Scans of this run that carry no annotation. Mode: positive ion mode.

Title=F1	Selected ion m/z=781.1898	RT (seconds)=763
781.1897=100%
778.4863=1%
505.1107=2%
503.1561=1%
503.1046=2%
447.1244=2%
446.1128=1%
445.1305=1%
373.0977=4%
372.1035=4%
371.1043=4%
358.0654=1%
357.0665=3%
356.0758=2%
355.0650=2%
301.0533=1%
300.0623=2%
299.0620=4%
298.0810=2%
297.0930=1%
286.0063=1%
285.0144=2%
266.9983=1%
226.0490=1%
225.0460=2%
224.0639=1%
223.0508=1%
167.0525=1%

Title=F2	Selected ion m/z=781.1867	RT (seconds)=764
781.1874=100%
779.2280=1%
505.1049=1%
504.1028=1%
503.0934=1%
447.1165=3%
446.1218=2%
445.1199=2%
431.0872=1%
430.0848=1%
429.0862=2%
373.1001=5%
372.1025=3%
371.0979=3%
361.0308=1%
360.0282=1%
357.0755=2%
356.0704=3%
355.0684=3%
301.0626=1%
300.0633=1%
299.0598=4%
298.0866=1%
297.0790=2%
285.0089=2%
225.0441=2%
223.0650=3%
167.0544=1%

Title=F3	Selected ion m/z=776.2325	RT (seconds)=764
503.1048=22%
447.1152=12%
446.1204=18%
445.1196=47%
429.0866=22%
415.0332=13%
373.0970=18%
372.1024=35%
371.0995=100%
361.0266=10%
359.0269=35%
357.0650=19%
356.0703=32%
355.0700=59%
300.0613=14%
299.0586=68%
298.0813=10%
297.0809=29%
286.0105=14%
285.0072=32%
282.0487=11%
281.0512=16%
266.9946=17%
227.0284=10%
225.0426=44%
224.0655=14%
223.0612=17%
167.0553=12%

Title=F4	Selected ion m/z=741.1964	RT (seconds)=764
506.0938=9%
504.0990=11%
503.1077=49%
430.0961=13%
429.0841=18%
416.0406=15%
415.0301=12%
361.0316=14%
360.0310=22%
359.0301=42%
355.0677=21%
344.9807=18%
341.0087=9%
301.0584=10%
300.0588=27%
299.0618=100%
295.1057=15%
285.0106=8%
283.0319=32%
281.0517=16%
267.0007=18%
239.0943=30%
226.0458=9%
225.0457=20%
222.0862=8%
207.0319=10%
167.0572=22%
147.0680=12%

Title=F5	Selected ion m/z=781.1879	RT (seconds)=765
781.1867=100%
505.1075=1%
504.1061=1%
447.1236=2%
446.1186=2%
445.1181=2%
431.0918=1%
430.0968=1%
373.0977=3%
372.1005=4%
371.0995=4%
361.0240=1%
360.0323=2%
359.0314=2%
357.0671=1%
355.0702=2%
301.0539=1%
300.0614=2%
299.0601=2%
297.0788=2%
285.0023=2%
267.0036=1%
265.0167=1%
225.0416=3%
224.0624=1%
223.0656=2%
167.0570=1%
149.0407=1%

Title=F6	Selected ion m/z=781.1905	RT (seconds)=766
781.1914=100%
779.5515=2%
767.8626=2%
693.5377=2%
573.8640=2%
563.9150=2%
507.1545=2%
505.1078=3%
448.8397=2%
448.1177=2%
441.8668=3%
373.1014=5%
372.1065=4%
371.1016=7%
359.0329=2%
358.0860=2%
355.0946=3%
355.0676=6%
301.0667=2%
300.0668=6%
299.0648=6%
284.8151=2%
269.0016=3%
268.0045=2%
226.0463=2%
224.0625=2%
178.0306=2%
149.0451=3%

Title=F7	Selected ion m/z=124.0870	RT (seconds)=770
124.0863=100%
107.0633=2%

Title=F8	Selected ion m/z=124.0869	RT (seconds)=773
124.0870=100%
107.0628=2%

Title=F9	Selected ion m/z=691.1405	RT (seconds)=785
691.1380=100%
688.1840=9%
664.8553=8%
431.0840=10%
372.1000=12%
371.1029=8%
357.0710=27%
356.0709=8%
355.9260=9%
355.0620=13%
301.0558=8%
300.0682=15%
299.0646=22%
287.0086=8%
286.0036=11%
285.0217=12%
268.9947=10%
252.8254=8%
248.9825=8%
232.0242=12%
228.9993=9%
226.0414=20%
225.0438=28%
224.0599=17%
223.0648=14%
190.8975=10%
173.9935=10%
101.0772=8%

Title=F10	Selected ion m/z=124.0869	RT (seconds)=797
124.0869=100%
83.0613=6%

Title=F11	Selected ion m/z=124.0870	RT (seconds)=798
124.0868=100%
83.0629=2%

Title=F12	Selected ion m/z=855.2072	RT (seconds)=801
855.2082=100%
520.1463=4%
448.1027=2%
447.1210=8%
446.1185=4%
445.1229=6%
431.0885=3%
430.0963=3%
374.1012=3%
373.0975=10%
372.1024=8%
371.1000=16%
361.0232=4%
360.0278=4%
357.0671=4%
356.0715=5%
355.0702=11%
300.0579=3%
299.0616=12%
297.0855=4%
286.0088=4%
285.0104=6%
281.0493=3%
266.9926=3%
239.0963=3%
225.0435=7%
223.0628=3%
167.0534=3%

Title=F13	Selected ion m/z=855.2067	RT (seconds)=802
855.2072=100%
505.0965=2%
448.1213=2%
447.1172=7%
446.1180=5%
445.1187=5%
431.0851=2%
430.0849=3%
429.0867=2%
374.0982=2%
373.0993=11%
372.0984=11%
371.1024=13%
361.0243=2%
360.0289=2%
359.0253=3%
357.0694=6%
356.0722=7%
355.0683=11%
301.0592=3%
300.0617=5%
299.0662=9%
297.0795=2%
285.0094=3%
225.0443=4%
224.0637=3%
223.0643=5%
167.0576=2%

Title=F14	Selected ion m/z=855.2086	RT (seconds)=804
855.2067=100%
853.2577=3%
817.2236=3%
521.1516=3%
503.1057=3%
447.1131=3%
446.1226=3%
445.1224=4%
431.0848=3%
429.0748=3%
375.0945=3%
373.0955=5%
372.1065=5%
371.1013=9%
361.0318=3%
357.0641=6%
356.0705=2%
355.0710=9%
341.0075=2%
300.0630=2%
299.0632=5%
286.0144=2%
285.0115=3%
268.9998=2%
268.0016=3%
226.0416=2%
225.0425=6%
223.0659=4%

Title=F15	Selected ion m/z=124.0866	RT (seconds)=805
124.0872=100%
82.9433=2%

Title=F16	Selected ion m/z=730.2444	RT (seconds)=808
651.1461=18%
520.1379=12%
480.2886=12%
449.1079=12%
447.1249=12%
446.1202=23%
445.1449=37%
445.1174=40%
432.0828=14%
431.0886=22%
430.0860=37%
429.0828=84%
373.0988=24%
372.1135=13%
371.1061=100%
360.0280=17%
359.0224=39%
356.0692=16%
355.0713=96%
299.0644=38%
297.0864=27%
285.0021=24%
226.0431=29%
225.0392=34%
208.9967=11%
168.0304=11%
167.0566=27%
149.0368=15%

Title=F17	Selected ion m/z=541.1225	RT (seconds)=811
541.1201=100%
539.1664=3%
538.1732=6%
506.1129=3%
505.1050=8%
504.1279=2%
487.8464=3%
418.0404=2%
417.0390=5%
360.0367=2%
346.9730=3%
301.0603=8%
300.0562=3%
299.0653=3%
286.0298=2%
283.0086=2%
267.9981=2%
227.0369=2%
223.0251=3%
222.9918=2%
201.0330=3%
184.9799=2%
173.9851=2%
171.0420=2%
167.0472=2%
165.9314=2%
151.0449=4%
148.0744=2%

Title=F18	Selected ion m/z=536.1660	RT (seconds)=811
536.1666=38%
521.1206=14%
520.1411=15%
519.1390=23%
506.1884=9%
505.1071=22%
504.1341=9%
504.1016=11%
503.1142=56%
418.0438=14%
415.0379=19%
359.0151=13%
344.9792=12%
301.0567=8%
300.0524=24%
299.0592=100%
297.0855=10%
283.0309=14%
282.0678=9%
281.0502=17%
241.0952=12%
239.0972=13%
225.0440=7%
223.0657=13%
219.0905=10%
195.0999=7%
167.0549=27%
149.0473=20%

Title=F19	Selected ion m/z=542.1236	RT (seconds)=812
542.1203=100%
540.2942=7%
539.2147=8%
539.1650=6%
524.2773=7%
523.1377=11%
475.1529=15%
453.2322=11%
427.2582=6%
372.0308=10%
342.7733=5%
302.0659=11%
301.0636=7%
300.0875=10%
299.0645=14%
285.0306=12%
284.0359=10%
277.1533=12%
267.1231=8%
233.8953=11%
211.0462=9%
208.9162=13%
201.0681=11%

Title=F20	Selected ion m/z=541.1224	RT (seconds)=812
541.1190=100%
539.3979=16%
539.2235=9%
539.1749=12%
522.1313=7%
507.1189=10%
506.1138=5%
451.8083=8%
373.1733=9%
371.1679=12%
362.0364=14%
337.9060=11%
301.0531=8%
300.0636=13%
299.0909=8%
299.0349=9%
283.0642=19%
282.2833=10%
268.9962=9%
267.0256=12%
251.0767=11%
240.0957=12%
232.0731=11%
225.0465=12%
217.9290=9%
205.0851=9%
151.0335=11%
125.0606=14%

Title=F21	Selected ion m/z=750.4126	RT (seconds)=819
713.3730=3%
712.3832=31%
711.4673=3%
711.3808=36%
710.3867=47%
709.3781=100%
695.3588=6%
695.3282=4%
694.3246=4%
693.3734=7%
693.3455=5%
637.2838=3%
523.1998=3%
487.1736=6%
471.1490=5%
468.1513=3%
466.2415=3%
433.1036=3%
317.0375=4%
299.0196=3%
265.1933=3%
255.1152=3%
237.1014=4%
220.0871=3%
213.0407=3%
181.1030=3%
173.9889=3%
147.1161=5%

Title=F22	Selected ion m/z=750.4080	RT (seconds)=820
750.4077=7%
712.3865=18%
712.2701=4%
711.4528=5%
711.3812=44%
710.3831=34%
709.3812=100%
695.3532=8%
694.3405=8%
693.3550=6%
653.3286=4%
637.2719=4%
584.2225=3%
545.1574=3%
489.1634=3%
487.1737=6%
480.2044=4%
431.1242=5%
388.2279=3%
387.2084=3%
335.0836=4%
331.1530=4%
317.0611=3%
315.0597=3%
289.2097=4%
190.8988=5%
174.9880=3%
80.9463=3%

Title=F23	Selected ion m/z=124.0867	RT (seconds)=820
124.0861=100%
83.0598=3%

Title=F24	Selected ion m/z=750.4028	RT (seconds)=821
712.3768=12%
711.3782=37%
710.4590=3%
710.3827=36%
709.7348=3%
709.4421=5%
709.3778=100%
695.3525=5%
694.3956=3%
694.3471=5%
693.3557=8%
677.3182=3%
639.2901=3%
637.2847=6%
597.2538=4%
571.2415=3%
561.3458=5%
471.1545=4%
409.2479=3%
409.2047=4%
388.1899=3%
385.2310=3%
333.0705=4%
331.1452=10%
270.0972=3%
255.0543=5%
227.1943=3%
175.1151=4%

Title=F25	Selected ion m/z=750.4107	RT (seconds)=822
747.5310=4%
713.3870=7%
712.3885=8%
711.3781=36%
711.3173=5%
710.3804=56%
709.3814=100%
695.3892=3%
695.3360=3%
694.3556=9%
693.3550=10%
653.3019=3%
513.2525=4%
505.1943=4%
492.1778=3%
488.1874=3%
487.1776=4%
471.1391=6%
331.1490=3%
317.8846=3%
304.0113=4%
299.0240=5%
245.0384=3%
237.1028=3%
233.1345=3%
219.0909=5%
210.0905=3%
147.1157=5%

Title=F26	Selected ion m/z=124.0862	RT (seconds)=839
124.0865=100%
105.9501=1%

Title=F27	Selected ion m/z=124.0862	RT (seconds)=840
124.0860=100%
124.0366=14%
123.9626=9%
123.0905=11%
122.9618=1%

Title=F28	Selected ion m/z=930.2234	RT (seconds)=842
930.2209=100%
927.2620=2%
491.0344=2%
447.1169=5%
445.1064=4%
432.0830=3%
431.0772=4%
430.0845=2%
373.1052=3%
372.0999=4%
371.1000=15%
367.1077=2%
361.0418=3%
359.0300=2%
357.0681=2%
356.0709=5%
355.0714=5%
341.0189=2%
301.0566=3%
300.0520=3%
299.0595=3%
285.0135=2%
284.0247=2%
282.0457=2%
266.9971=2%
240.1011=3%
225.0417=3%
167.0529=2%

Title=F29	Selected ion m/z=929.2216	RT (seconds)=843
929.2225=100%
926.2841=3%
520.1339=3%
447.1160=5%
446.1179=6%
445.1086=5%
430.0873=3%
429.0953=5%
373.0898=7%
372.0980=9%
371.0978=13%
361.0305=4%
360.0287=3%
359.0248=8%
357.0692=3%
356.0652=5%
355.0679=12%
301.0591=3%
300.0584=4%
299.0581=4%
298.0847=2%
286.0089=6%
285.0099=5%
268.9912=2%
266.9984=3%
227.0218=2%
225.0452=4%
223.0648=4%

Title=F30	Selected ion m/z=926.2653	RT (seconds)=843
924.2612=10%
922.0146=16%
446.1146=24%
445.1171=58%
430.0920=12%
429.0887=26%
374.1045=14%
373.0973=12%
372.0987=30%
371.0964=100%
361.0240=16%
359.0292=46%
357.0691=21%
356.0696=26%
355.0671=75%
303.0219=11%
301.0620=13%
300.0612=33%
299.0563=66%
286.0015=14%
285.0090=86%
281.0499=12%
268.9740=10%
268.0018=23%
225.0404=73%
224.0629=15%
223.0636=15%
167.0527=23%

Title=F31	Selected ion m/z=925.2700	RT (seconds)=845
923.0054=27%
922.0099=97%
447.1164=14%
445.1186=70%
430.0849=24%
429.0898=32%
418.7856=11%
415.4040=12%
373.0962=13%
372.1054=28%
371.0970=100%
359.0189=48%
355.0691=66%
301.0588=27%
300.0588=29%
299.0598=78%
297.0833=15%
285.0052=58%
283.0474=14%
281.0482=27%
279.0108=14%
273.9168=11%
268.9754=12%
266.9961=13%
250.9014=12%
226.0417=24%
225.0413=61%
223.0624=18%

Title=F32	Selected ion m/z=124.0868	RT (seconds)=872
124.0869=100%
83.0623=2%

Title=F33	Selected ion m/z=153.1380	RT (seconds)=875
153.1373=100%
135.0995=6%

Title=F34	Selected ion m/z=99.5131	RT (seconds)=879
98.0071=17%
97.9489=4%
97.0112=100%
88.0064=51%
74.9390=4%

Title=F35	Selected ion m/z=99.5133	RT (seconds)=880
98.0069=25%
97.0107=100%
93.1223=4%
89.0045=6%
88.0051=20%
87.0051=3%
76.9345=3%
74.9401=3%

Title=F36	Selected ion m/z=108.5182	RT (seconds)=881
98.0154=100%
97.0111=27%
96.0099=25%
94.0154=21%
87.0048=54%
86.0056=25%
85.0526=16%
83.9283=11%
79.9993=17%
75.9463=13%

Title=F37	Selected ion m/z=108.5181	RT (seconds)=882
105.0141=6%
99.9450=8%
99.0116=7%
98.0168=13%
97.0126=4%
96.0102=66%
95.0313=6%
95.0137=6%
94.0133=8%
90.9034=4%
87.0048=100%
86.0065=24%

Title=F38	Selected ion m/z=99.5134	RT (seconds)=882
98.0068=11%
97.0280=20%
97.0102=100%
96.0104=67%
89.0786=4%
89.0025=16%
88.0846=6%
88.0233=14%
88.0046=76%
87.0056=55%
85.9410=7%
83.9992=6%
79.0015=9%
78.0006=10%
76.9347=6%

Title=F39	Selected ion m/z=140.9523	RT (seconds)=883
140.9510=100%
134.9973=7%
131.9894=6%
129.9600=4%
128.9604=4%
126.9694=12%
125.9594=4%
118.9686=6%
118.9355=3%
117.9354=9%
116.9888=11%
114.9684=4%
113.9722=6%
105.9325=4%
100.9434=8%
98.9681=5%
96.9737=4%

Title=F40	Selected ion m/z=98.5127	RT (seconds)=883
96.0096=75%
95.0112=17%
90.0123=9%
88.0053=37%
87.0057=100%
83.9967=6%
83.9444=5%
78.0014=13%

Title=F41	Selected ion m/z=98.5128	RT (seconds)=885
97.0086=19%
96.0105=64%
95.9868=4%
95.8964=3%
95.0136=6%
88.0068=7%
87.0051=100%
86.0066=10%
78.0003=18%

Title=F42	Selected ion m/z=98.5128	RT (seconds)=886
96.1001=3%
96.0097=100%
95.0114=12%
94.9448=5%
90.9493=16%
90.0103=7%
88.0084=12%
87.0055=80%
86.0085=16%

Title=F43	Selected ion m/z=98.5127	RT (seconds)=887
96.0096=100%
90.9444=4%
87.0045=77%
86.0076=14%
79.0180=8%
78.0010=25%

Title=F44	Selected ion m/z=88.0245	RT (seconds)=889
86.0080=100%

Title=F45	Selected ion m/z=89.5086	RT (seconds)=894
87.0048=100%
86.0070=6%
78.0020=6%

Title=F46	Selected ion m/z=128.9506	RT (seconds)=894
128.9516=100%
116.9882=5%
114.0217=15%
106.9615=12%
97.0093=10%
88.0221=13%
87.9699=10%
78.9971=16%

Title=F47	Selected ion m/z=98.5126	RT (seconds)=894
97.0103=7%
96.0099=82%
95.0135=6%
90.9464=2%
89.0424=3%
88.9526=2%
88.0022=2%
87.0046=100%
86.0071=7%
82.9938=3%
78.0003=19%
77.0049=5%

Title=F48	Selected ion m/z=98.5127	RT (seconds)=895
96.0099=96%
95.0128=8%
90.9452=4%
89.0177=3%
87.0053=100%
77.9979=4%
77.0045=4%

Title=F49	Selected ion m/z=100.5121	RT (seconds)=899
99.0082=11%
97.0104=28%
96.0097=21%
90.9506=9%
89.0018=8%
88.0259=14%
88.0059=10%
87.0049=100%
81.9391=12%
78.0009=11%

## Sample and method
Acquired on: maXis 4G
This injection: run type: blank
Project: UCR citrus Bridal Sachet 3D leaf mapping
